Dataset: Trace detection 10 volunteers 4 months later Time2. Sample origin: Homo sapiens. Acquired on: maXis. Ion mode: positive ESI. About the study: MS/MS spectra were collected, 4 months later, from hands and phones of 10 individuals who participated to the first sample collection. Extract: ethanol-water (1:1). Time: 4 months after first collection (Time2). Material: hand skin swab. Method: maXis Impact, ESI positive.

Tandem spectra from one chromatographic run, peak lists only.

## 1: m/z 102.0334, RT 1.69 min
102.030;76,
100.030;324,
97.030;398,
91.025;204,
88.090;81,
88.024;954,
84.958;111,
82.022;235,
79.018;999,
78.996;81

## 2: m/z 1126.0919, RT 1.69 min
922.011;500,
907.613;492,
882.966;507,
710.462;478,
609.412;528,
421.887;414,
206.104;642,
205.095;999,
188.070;464,
114.947;392

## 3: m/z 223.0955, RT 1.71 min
223.093;999,
194.047;362,
189.130;260,
184.863;306,
183.974;306,
171.020;296,
159.971;280,
129.095;321,
87.043;285,
79.050;311

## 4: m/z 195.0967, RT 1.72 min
176.974;509,
170.106;735,
165.056;386,
163.027;547,
158.976;480,
152.989;443,
138.069;594,
137.063;462,
136.073;999,
106.970;603

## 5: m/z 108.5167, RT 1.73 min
100.032;688,
100.016;999,
87.006;766

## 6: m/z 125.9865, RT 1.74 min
115.054;421,
115.031;383,
114.023;302,
110.971;377,
108.986;289,
106.963;415,
102.969;390,
97.992;358,
97.101;245,
84.960;999

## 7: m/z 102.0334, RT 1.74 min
100.000;65,
97.030;220,
95.034;83,
91.028;77,
88.023;999,
84.962;107,
80.959;83,
79.073;99,
79.019;434,
78.958;47

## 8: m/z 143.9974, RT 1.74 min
143.995;869,
133.987;557,
125.988;999,
125.097;877,
122.019;877,
107.089;374,
104.008;397,
102.971;458,
84.960;412,
83.047;427

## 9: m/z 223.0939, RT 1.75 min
223.096;999,
212.849;216,
189.135;165,
188.119;171,
180.955;159,
177.979;148,
141.962;159,
137.131;185,
134.944;142,
128.973;148

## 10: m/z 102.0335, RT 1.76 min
100.035;77,
97.092;79,
97.028;231,
91.026;127,
88.108;43,
88.024;999,
88.002;110,
84.957;96,
81.012;96,
79.018;711

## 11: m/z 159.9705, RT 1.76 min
159.970;999,
148.030;709,
141.959;639,
141.100;662,
124.086;569,
116.004;837,
113.970;581,
101.950;558,
101.003;674,
91.056;662

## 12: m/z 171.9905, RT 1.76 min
169.038;433,
153.955;388,
151.046;414,
150.020;566,
132.004;999,
131.951;325,
127.075;458,
125.989;331,
84.959;465,
82.026;363

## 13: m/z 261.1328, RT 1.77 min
261.132;999,
258.068;87,
258.010;80,
242.113;85,
215.061;77,
195.058;104,
185.982;75,
155.071;73,
132.103;78,
112.041;74

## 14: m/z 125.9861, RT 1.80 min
125.987;504,
120.982;530,
115.031;513,
109.104;477,
105.890;389,
104.974;416,
102.975;548,
84.959;999,
83.051;460,
76.945;548

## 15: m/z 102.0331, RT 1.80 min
100.032;241,
99.027;137,
97.030;204,
92.075;100,
91.024;118,
89.023;114,
88.023;999,
84.961;139,
79.112;120,
79.017;928

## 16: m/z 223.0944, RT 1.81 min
223.093;999,
208.033;227,
205.193;203,
181.922;182,
180.139;206,
157.984;206,
141.958;206,
125.081;189,
110.977;178,
101.946;245

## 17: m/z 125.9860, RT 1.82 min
125.989;366,
115.027;618,
114.019;458,
110.983;465,
108.909;435,
102.973;808,
100.873;374,
97.992;519,
84.961;999,
82.103;389

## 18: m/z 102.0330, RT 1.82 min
102.034;105,
97.028;190,
93.084;55,
91.026;100,
88.023;999,
84.972;96,
84.959;85,
80.016;93,
79.017;868,
75.010;110

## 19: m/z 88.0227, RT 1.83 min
86.002;999,
84.026;129

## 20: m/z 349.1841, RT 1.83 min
349.186;999,
341.121;184,
318.051;252,
299.924;162,
211.070;184,
185.078;507,
176.890;159,
154.066;171,
153.050;149,
125.059;196

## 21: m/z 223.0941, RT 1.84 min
223.094;999,
182.981;166,
177.984;207,
170.108;171,
166.925;171,
147.048;171,
141.959;386,
129.981;186,
119.000;158,
109.100;158

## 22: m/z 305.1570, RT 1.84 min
305.155;999,
265.892;166,
265.149;194,
232.044;182,
185.120;185,
139.042;204,
138.061;166,
137.082;207,
137.059;188,
130.999;169

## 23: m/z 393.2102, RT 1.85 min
393.209;999,
299.087;163,
283.156;178,
255.081;169,
215.012;202,
204.939;175,
187.083;163,
187.034;169,
181.000;178,
149.025;205

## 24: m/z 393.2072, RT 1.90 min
375.144;659,
374.204;636,
351.058;999,
335.065;636,
313.986;852,
305.131;772,
297.170;716,
279.158;636,
181.084;670,
100.129;795

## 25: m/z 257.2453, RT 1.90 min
240.150;475,
239.147;999,
209.048;524,
199.095;418,
185.990;567,
169.102;432,
169.001;425,
158.936;460,
139.984;397,
111.118;446

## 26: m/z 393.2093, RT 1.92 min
393.210;999,
345.099;110,
331.073;114,
329.175;100,
265.944;100,
249.102;110,
233.109;103,
174.021;128,
170.080;114,
155.046;123

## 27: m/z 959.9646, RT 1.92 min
959.978;999,
958.110;284,
957.969;553,
791.081;330,
771.223;330,
750.920;309,
587.253;289,
504.654;330,
312.982;309,
223.094;350

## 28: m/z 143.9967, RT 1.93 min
143.999;370,
127.073;397,
125.986;999,
125.099;457,
116.968;331,
112.057;377,
104.008;377,
102.971;522,
97.070;337,
84.957;390

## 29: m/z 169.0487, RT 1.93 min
169.049;999,
155.049;530,
148.059;672,
144.961;433,
141.061;575,
138.049;619,
136.033;486,
111.009;513,
109.032;539,
85.966;592

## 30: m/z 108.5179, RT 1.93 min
106.013;297,
98.510;538,
97.519;999,
94.981;246,
90.948;342

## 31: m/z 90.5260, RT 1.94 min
88.024;353,
88.002;294,
79.019;999

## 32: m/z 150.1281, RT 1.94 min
150.129;999,
140.036;58,
138.051;58,
135.989;58,
132.001;111,
130.049;74,
128.024;113,
118.983;69,
118.008;65,
105.963;61

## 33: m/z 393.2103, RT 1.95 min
393.207;999,
331.160;91,
320.174;91,
309.154;102,
252.004;95,
229.085;87,
224.094;98,
187.108;89,
167.046;92,
149.022;88

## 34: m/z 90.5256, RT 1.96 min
88.108;47,
88.024;831,
88.000;226,
79.017;999

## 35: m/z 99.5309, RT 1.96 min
97.028;624,
96.012;544,
91.028;384,
88.025;999,
78.997;446

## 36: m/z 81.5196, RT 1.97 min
79.017;999

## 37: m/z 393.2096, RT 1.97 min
393.209;999,
372.988;130,
371.345;150,
311.174;117,
277.210;127,
201.050;117,
149.019;148,
144.078;140,
127.077;123,
120.080;115

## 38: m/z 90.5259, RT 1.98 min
88.023;999,
88.004;313,
79.019;590,
78.999;236,
76.912;268

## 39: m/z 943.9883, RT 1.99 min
943.989;999,
866.753;114,
678.108;139,
649.061;119,
634.601;152,
564.515;114,
507.510;103,
503.081;114,
494.870;170,
362.997;132

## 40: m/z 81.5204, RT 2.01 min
79.016;999

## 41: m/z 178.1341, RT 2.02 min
178.133;999,
166.055;171,
161.139;168,
161.033;186,
155.064;168,
136.042;183,
132.018;210,
125.057;207,
113.094;189,
84.961;168

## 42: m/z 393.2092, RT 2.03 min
393.209;999,
341.084;53,
317.115;50,
295.087;55,
273.985;50,
233.088;51,
228.077;54,
194.125;50,
163.046;53,
149.027;102

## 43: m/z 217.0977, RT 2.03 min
217.102;999,
215.023;210,
183.101;276,
174.960;195,
165.092;214,
157.077;226,
145.083;192,
144.079;707,
137.094;182,
124.071;192

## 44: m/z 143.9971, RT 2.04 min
143.998;839,
127.976;764,
127.072;520,
125.987;999,
122.019;856,
121.965;520,
107.085;411,
104.008;907,
98.061;462,
84.959;865

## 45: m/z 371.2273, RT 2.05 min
371.233;999,
313.098;468,
311.146;546,
285.176;507,
257.154;578,
242.038;562,
214.117;640,
177.117;695,
153.058;500,
133.084;819

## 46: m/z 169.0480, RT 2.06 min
169.048;999,
167.046;452,
163.055;445,
157.037;513,
147.991;410,
145.059;417,
136.056;486,
123.049;493,
109.029;431,
91.058;630

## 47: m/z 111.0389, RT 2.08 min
100.961;445,
100.016;460,
98.871;292,
97.031;554,
97.011;489,
94.031;335,
89.988;284,
88.023;773,
87.004;999,
79.001;554

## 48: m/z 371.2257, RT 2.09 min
342.250;310,
341.029;375,
325.189;315,
189.067;375,
183.111;350,
177.113;375,
154.086;335,
133.086;999,
96.090;320,
89.059;874

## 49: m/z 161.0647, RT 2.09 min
161.067;999,
148.054;302,
147.036;234,
143.112;225,
141.055;285,
139.053;761,
138.042;531,
107.023;298,
101.952;238,
97.990;247

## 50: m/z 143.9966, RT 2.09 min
139.051;657,
133.975;486,
125.989;954,
125.097;504,
124.988;603,
122.016;504,
104.001;585,
100.087;558,
97.066;477,
84.959;999

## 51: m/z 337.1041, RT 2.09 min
337.103;999,
335.166;566,
316.994;256,
231.075;248,
229.058;300,
227.975;310,
223.092;300,
222.940;265,
198.915;256,
167.064;300

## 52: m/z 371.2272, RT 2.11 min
371.230;999,
331.066;371,
325.096;396,
314.130;364,
312.144;371,
221.136;415,
197.103;434,
177.110;408,
133.085;591,
89.064;415

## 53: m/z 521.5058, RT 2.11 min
510.020;447,
498.490;999,
491.992;428,
437.076;372,
434.517;403,
365.139;366,
322.149;397,
251.044;397,
238.039;397,
174.126;484

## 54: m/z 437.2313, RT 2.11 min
437.235;999,
404.480;76,
264.013;80,
253.123;74,
253.092;90,
250.184;77,
239.118;89,
223.091;171,
201.091;86,
155.103;76

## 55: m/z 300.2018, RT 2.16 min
283.176;999,
268.071;387,
251.123;221,
199.140;147,
177.119;157,
163.065;142,
139.072;145,
136.029;157,
133.113;169,
99.045;159

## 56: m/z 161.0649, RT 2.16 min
161.065;999,
141.957;178,
139.051;180,
139.018;108,
138.043;238,
130.044;114,
124.011;112,
116.973;108,
105.031;203,
97.994;125

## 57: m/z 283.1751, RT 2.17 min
261.265;219,
239.157;225,
239.041;193,
219.108;204,
195.088;199,
185.161;199,
177.116;297,
174.069;193,
133.086;999,
89.060;743

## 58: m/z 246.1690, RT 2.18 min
246.169;999,
187.097;413,
174.027;261,
141.060;269,
126.101;274,
119.052;282,
117.074;360,
100.052;282,
86.097;269,
85.028;417

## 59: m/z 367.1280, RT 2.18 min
323.129;184,
322.125;209,
321.124;999,
284.084;158,
277.096;211,
263.913;144,
254.103;149,
233.074;280,
207.053;209,
189.044;144

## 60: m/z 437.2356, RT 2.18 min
437.235;999,
435.243;89,
403.212;94,
392.155;94,
352.910;94,
234.988;82,
224.026;80,
223.056;85,
165.058;82,
98.981;92

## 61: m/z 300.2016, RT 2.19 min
300.205;116,
284.183;102,
283.175;999,
268.069;304,
223.029;100,
200.003;100,
185.077;106,
177.114;147,
133.085;211,
89.060;129

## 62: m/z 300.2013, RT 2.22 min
295.084;399,
283.177;647,
281.163;439,
268.071;999,
259.060;659,
223.097;387,
223.029;491,
140.989;387,
137.059;751,
133.086;491

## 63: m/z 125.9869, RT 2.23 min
125.989;187,
124.037;201,
116.975;99,
115.048;227,
115.031;223,
109.034;161,
102.971;146,
101.031;238,
97.992;183,
84.959;999

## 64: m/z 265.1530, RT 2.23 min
265.151;999,
252.060;162,
209.051;160,
194.972;144,
183.073;185,
177.055;613,
140.980;152,
134.942;144,
119.048;142,
86.102;147

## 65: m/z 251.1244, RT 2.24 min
251.124;999,
240.085;121,
218.093;124,
211.097;106,
192.937;113,
188.083;132,
182.008;146,
155.011;104,
141.027;145,
121.100;117

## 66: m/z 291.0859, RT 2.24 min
291.084;392,
207.066;326,
179.032;262,
170.054;185,
165.055;538,
161.066;180,
147.042;334,
139.038;999,
123.042;244,
120.080;178

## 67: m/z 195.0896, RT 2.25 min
195.089;999,
173.057;153,
168.027;148,
161.063;161,
151.037;150,
149.066;150,
145.039;167,
139.073;153,
138.064;246,
118.002;148

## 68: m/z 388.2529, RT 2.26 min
371.226;999,
364.049;455,
354.235;434,
275.935;441,
203.120;441,
185.087;427,
177.111;441,
177.057;765,
147.044;462,
116.070;510

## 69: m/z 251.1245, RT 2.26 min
251.127;999,
235.128;85,
227.011;81,
210.051;81,
209.114;83,
204.054;96,
197.045;82,
185.939;88,
124.020;82,
83.089;78

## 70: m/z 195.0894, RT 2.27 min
195.088;999,
178.064;90,
174.027;88,
172.983;85,
159.027;107,
145.021;95,
138.067;168,
136.067;93,
135.053;82,
133.097;88

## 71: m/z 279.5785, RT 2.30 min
277.086;533,
269.072;374,
268.070;999,
263.099;388,
242.134;251,
219.021;240,
195.099;261,
185.082;272,
183.062;441,
110.979;240

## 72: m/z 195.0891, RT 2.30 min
195.088;999,
192.073;127,
177.046;102,
138.065;196,
133.099;120,
133.080;105,
131.040;102,
124.992;105,
113.972;127,
97.988;102

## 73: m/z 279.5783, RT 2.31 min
277.070;285,
268.070;999,
259.064;869,
243.015;294,
211.069;281,
195.063;273,
185.077;374,
155.063;302,
143.105;281,
123.022;315

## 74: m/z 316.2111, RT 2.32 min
316.213;999,
299.110;391,
281.100;599,
209.079;481,
198.086;490,
197.085;531,
194.059;653,
183.053;400,
149.062;859,
102.090;450

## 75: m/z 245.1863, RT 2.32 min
245.190;999,
227.131;325,
210.045;335,
198.138;281,
183.062;315,
180.040;320,
109.098;281,
87.099;325,
86.098;529,
84.959;267

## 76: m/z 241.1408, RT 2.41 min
241.142;999,
221.095;267,
207.070;243,
201.023;345,
197.134;251,
177.061;255,
167.110;243,
151.043;271,
138.052;238,
132.111;247

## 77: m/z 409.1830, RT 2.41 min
409.183;999,
365.145;128,
326.155;121,
279.165;112,
261.162;119,
233.072;102,
219.084;102,
195.105;102,
185.044;126,
153.030;115

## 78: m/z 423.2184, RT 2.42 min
423.219;999,
367.081;236,
359.166;254,
331.209;307,
303.145;222,
268.077;208,
265.201;236,
237.103;219,
223.058;219,
210.138;318

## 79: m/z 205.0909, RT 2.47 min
205.091;999,
192.037;43,
187.095;50,
183.078;136,
174.074;36,
161.067;100,
158.057;38,
152.069;38,
148.056;38,
139.049;34

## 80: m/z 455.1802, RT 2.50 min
453.204;999,
436.249;400,
409.170;529,
311.038;429,
269.108;417,
234.064;605,
233.067;605,
227.116;394,
217.080;364,
151.077;370

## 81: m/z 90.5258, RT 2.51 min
88.998;448,
88.071;455,
88.024;930,
79.016;999,
78.996;400

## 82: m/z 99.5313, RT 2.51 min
98.004;548,
97.090;64,
97.012;564,
91.894;161,
91.030;548,
89.000;580,
88.026;121,
87.006;999,
79.017;411,
79.001;459

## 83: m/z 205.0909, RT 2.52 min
205.090;999,
188.105;294,
187.143;289,
186.958;327,
183.087;298,
183.027;777,
177.088;317,
141.091;360,
139.046;289,
95.085;260

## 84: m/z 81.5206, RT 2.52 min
79.018;999

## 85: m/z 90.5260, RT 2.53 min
88.024;999,
82.024;376,
79.018;590

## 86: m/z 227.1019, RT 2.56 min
227.102;999,
217.086;114,
209.153;166,
209.084;180,
205.088;217,
193.125;143,
183.076;182,
174.024;114,
167.069;267,
161.066;180

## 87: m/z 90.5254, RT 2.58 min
88.025;999,
88.007;270,
87.006;317,
79.020;614

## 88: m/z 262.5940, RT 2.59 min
251.084;999,
227.071;530,
206.072;607,
196.029;546,
181.126;515,
177.099;492,
165.133;492,
158.998;584,
146.020;638,
131.043;561

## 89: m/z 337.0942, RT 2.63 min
330.121;84,
305.096;90,
290.070;92,
272.886;84,
270.072;105,
257.043;94,
165.089;85,
163.040;999,
154.061;80,
135.043;87

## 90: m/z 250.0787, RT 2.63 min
250.077;999,
226.098;244,
221.080;303,
219.018;456,
205.050;326,
193.062;485,
128.018;241,
124.992;251,
115.040;361,
98.974;277

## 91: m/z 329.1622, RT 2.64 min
311.096;420,
293.190;426,
270.134;465,
269.137;541,
246.071;426,
233.079;496,
230.056;420,
185.101;420,
107.049;999,
103.036;490

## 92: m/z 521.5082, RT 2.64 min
515.821;459,
510.011;378,
507.505;540,
504.319;508,
503.303;999,
503.184;421,
498.992;372,
498.492;545,
419.278;410,
313.123;400

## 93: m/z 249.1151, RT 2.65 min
249.116;999,
231.121;219,
213.115;250,
206.938;122,
205.084;139,
194.025;152,
193.069;118,
191.109;122,
183.079;118,
157.086;201

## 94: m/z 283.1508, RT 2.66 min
283.150;999,
273.096;359,
241.222;296,
211.083;306,
198.043;315,
176.067;330,
145.050;291,
115.078;325,
99.118;306,
84.957;398

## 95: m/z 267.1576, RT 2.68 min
267.156;742,
250.110;133,
249.111;999,
234.082;109,
231.104;200,
231.068;117,
219.061;117,
211.131;116,
159.082;169,
111.076;106

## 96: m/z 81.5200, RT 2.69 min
79.016;999

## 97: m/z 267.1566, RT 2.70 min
267.160;969,
250.113;371,
249.177;97,
249.113;999,
219.102;141,
216.081;115,
204.075;149,
187.078;220,
173.095;155,
129.066;172

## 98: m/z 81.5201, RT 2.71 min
80.016;985,
79.295;271,
79.020;999,
78.875;357

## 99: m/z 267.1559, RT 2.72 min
267.158;999,
250.113;127,
249.112;579,
219.106;119,
204.079;163,
191.072;89,
187.078;90,
178.104;102,
173.130;77,
98.867;84

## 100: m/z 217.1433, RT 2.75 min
217.145;999,
214.053;368,
205.102;452,
204.082;547,
196.146;424,
183.108;368,
177.078;430,
173.079;899,
137.066;363,
103.042;380

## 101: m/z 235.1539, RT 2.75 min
219.103;884,
219.060;500,
218.108;362,
217.144;477,
205.080;368,
204.102;477,
201.094;344,
174.069;436,
143.107;999,
125.094;873

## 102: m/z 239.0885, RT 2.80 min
239.089;999,
235.097;113,
220.098;113,
190.092;97,
179.096;96,
179.064;103,
178.121;106,
170.061;100,
123.115;100,
122.029;102

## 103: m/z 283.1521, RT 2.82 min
283.148;999,
265.135;477,
251.094;283,
235.250;296,
214.018;318,
125.055;283,
123.044;473,
113.024;336,
99.043;279,
89.065;318

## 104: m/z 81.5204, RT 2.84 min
79.810;150,
79.680;150,
79.017;999

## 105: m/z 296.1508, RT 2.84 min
296.151;999,
276.038;50,
274.067;54,
258.096;59,
239.246;65,
220.060;48,
211.073;68,
165.109;50,
155.092;56,
99.047;52

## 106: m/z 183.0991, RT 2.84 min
183.097;999,
159.059;452,
152.064;416,
143.958;422,
137.059;380,
132.065;375,
125.989;458,
123.049;476,
97.994;345,
97.968;600

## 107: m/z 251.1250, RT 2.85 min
251.126;999,
249.122;379,
198.130;431,
185.090;418,
175.089;359,
155.046;594,
133.087;333,
130.081;333,
115.963;392,
95.082;600

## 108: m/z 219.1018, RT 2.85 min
219.099;999,
208.091;238,
191.112;234,
189.091;252,
187.088;312,
174.067;301,
159.079;241,
158.896;200,
158.077;260,
128.061;200

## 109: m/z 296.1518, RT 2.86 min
296.151;999,
252.117;50,
244.099;55,
237.104;52,
215.152;50,
199.095;44,
165.079;49,
127.117;44,
123.046;47,
120.052;46

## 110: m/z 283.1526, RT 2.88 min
283.151;999,
264.146;224,
231.065;211,
166.080;218,
149.136;224,
144.071;224,
135.113;202,
123.042;515,
115.082;224,
109.069;233

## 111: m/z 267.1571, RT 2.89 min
267.156;999,
261.146;110,
249.109;276,
207.098;107,
205.081;95,
192.109;95,
187.074;155,
170.066;96,
164.065;102,
86.095;102

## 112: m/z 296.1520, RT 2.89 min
296.151;999,
279.132;525,
256.143;432,
237.088;330,
223.082;460,
208.806;339,
171.079;372,
164.114;381,
147.051;339,
133.084;465

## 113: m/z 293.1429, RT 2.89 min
293.143;999,
285.159;500,
274.061;534,
269.118;506,
257.100;486,
245.042;438,
182.053;486,
176.025;465,
171.059;534,
136.010;431

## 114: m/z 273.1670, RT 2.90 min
273.168;999,
265.162;164,
263.080;157,
262.060;179,
256.073;155,
255.149;147,
232.071;162,
186.061;147,
167.151;204,
159.006;164

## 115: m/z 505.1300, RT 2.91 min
505.133;999,
502.213;161,
498.249;126,
377.240;124,
376.154;133,
210.161;122,
209.158;314,
133.101;298,
101.932;139,
86.095;213

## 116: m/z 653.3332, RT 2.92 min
653.336;999,
651.756;132,
595.558;158,
369.230;211,
369.158;130,
351.177;136,
331.029;143,
323.143;138,
277.107;183,
114.100;134

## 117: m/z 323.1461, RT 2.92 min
323.146;999,
303.100;339,
290.761;352,
290.107;400,
256.832;317,
199.058;559,
190.128;392,
185.047;427,
171.091;365,
160.044;308

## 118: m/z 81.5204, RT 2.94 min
79.130;175,
79.016;999
